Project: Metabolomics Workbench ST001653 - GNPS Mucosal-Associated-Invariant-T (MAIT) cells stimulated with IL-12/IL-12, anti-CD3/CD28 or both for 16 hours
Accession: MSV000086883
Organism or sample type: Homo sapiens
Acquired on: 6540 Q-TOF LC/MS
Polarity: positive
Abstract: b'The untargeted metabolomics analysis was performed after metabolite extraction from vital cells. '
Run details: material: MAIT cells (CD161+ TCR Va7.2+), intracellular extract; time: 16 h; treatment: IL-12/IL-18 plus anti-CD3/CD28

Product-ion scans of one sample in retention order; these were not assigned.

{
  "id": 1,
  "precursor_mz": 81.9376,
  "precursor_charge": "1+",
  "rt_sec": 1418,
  "mz_values": [81.936,71.304],
  "intensity_values": [100,7]
}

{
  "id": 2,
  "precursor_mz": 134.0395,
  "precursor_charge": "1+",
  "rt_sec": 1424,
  "mz_values": [75.002,119.046,118.920,120.040,116.030,93.901,93.010,79.942,119.069,93.921],
  "intensity_values": [100,92,72,67,55,49,41,31,21,8]
}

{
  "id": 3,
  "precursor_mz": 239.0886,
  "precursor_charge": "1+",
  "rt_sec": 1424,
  "mz_values": [179.895,181.946,190.931,152.900,211.866,193.074,188.875,173.099,182.846,151.860],
  "intensity_values": [100,81,60,43,40,29,26,23,20,15]
}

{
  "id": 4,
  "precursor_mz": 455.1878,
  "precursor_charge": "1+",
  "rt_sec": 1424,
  "mz_values": [436.715,117.954,136.062,439.689,224.739,84.960,370.652,395.781,136.093,176.064],
  "intensity_values": [100,96,75,43,30,24,19,17,12,9]
}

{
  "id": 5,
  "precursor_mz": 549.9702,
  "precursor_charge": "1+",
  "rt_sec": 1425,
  "mz_values": [148.062,482.722,404.040,228.994,481.997,312.823,506.744,490.688,248.086,493.702],
  "intensity_values": [100,61,57,48,40,34,31,28,27,21]
}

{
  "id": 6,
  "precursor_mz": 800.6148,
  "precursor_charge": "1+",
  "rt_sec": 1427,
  "mz_values": [149.064,703.548,754.511,739.529,670.195,680.684,718.524,762.547,744.540,654.601],
  "intensity_values": [100,49,44,39,38,33,33,24,23,21]
}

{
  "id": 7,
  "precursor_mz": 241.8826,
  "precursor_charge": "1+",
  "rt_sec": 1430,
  "mz_values": [172.858,208.923,120.953,108.066,112.051,185.907,198.865,202.940,156.995,157.200],
  "intensity_values": [100,95,89,79,75,57,50,38,32,29]
}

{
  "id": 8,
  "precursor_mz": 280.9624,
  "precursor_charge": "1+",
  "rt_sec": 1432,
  "mz_values": [178.071,84.958,81.951,148.063,191.074,249.869,232.866,182.838,175.880,177.064],
  "intensity_values": [100,88,52,47,40,37,36,35,34,30]
}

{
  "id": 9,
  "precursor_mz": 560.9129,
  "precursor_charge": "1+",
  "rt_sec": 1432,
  "mz_values": [505.000,497.353,222.090,366.914,409.732,493.254,136.060,465.758,504.726,248.079],
  "intensity_values": [100,48,44,44,43,42,37,30,29,27]
}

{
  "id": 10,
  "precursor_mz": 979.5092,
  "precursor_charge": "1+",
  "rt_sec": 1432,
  "mz_values": [920.217,905.205,944.819,877.382,790.922,527.787,100.935,787.449,658.872,602.323],
  "intensity_values": [100,99,60,45,42,39,38,38,32,20]
}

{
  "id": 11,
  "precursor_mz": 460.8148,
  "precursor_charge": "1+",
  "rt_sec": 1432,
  "mz_values": [360.288,373.718,183.899,378.769,370.823,246.010,365.987,303.111,349.147,61.009],
  "intensity_values": [100,79,74,65,56,54,39,27,22,20]
}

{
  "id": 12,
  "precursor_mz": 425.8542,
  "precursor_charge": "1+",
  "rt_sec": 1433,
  "mz_values": [136.060,301.336,74.932,369.722,326.799,113.023,332.273,345.271,274.822,366.766],
  "intensity_values": [100,82,70,54,48,47,29,25,20,20]
}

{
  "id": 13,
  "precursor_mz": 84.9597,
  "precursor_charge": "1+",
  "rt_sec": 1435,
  "mz_values": [70.941,61.927,70.990,61.956],
  "intensity_values": [100,69,8,4]
}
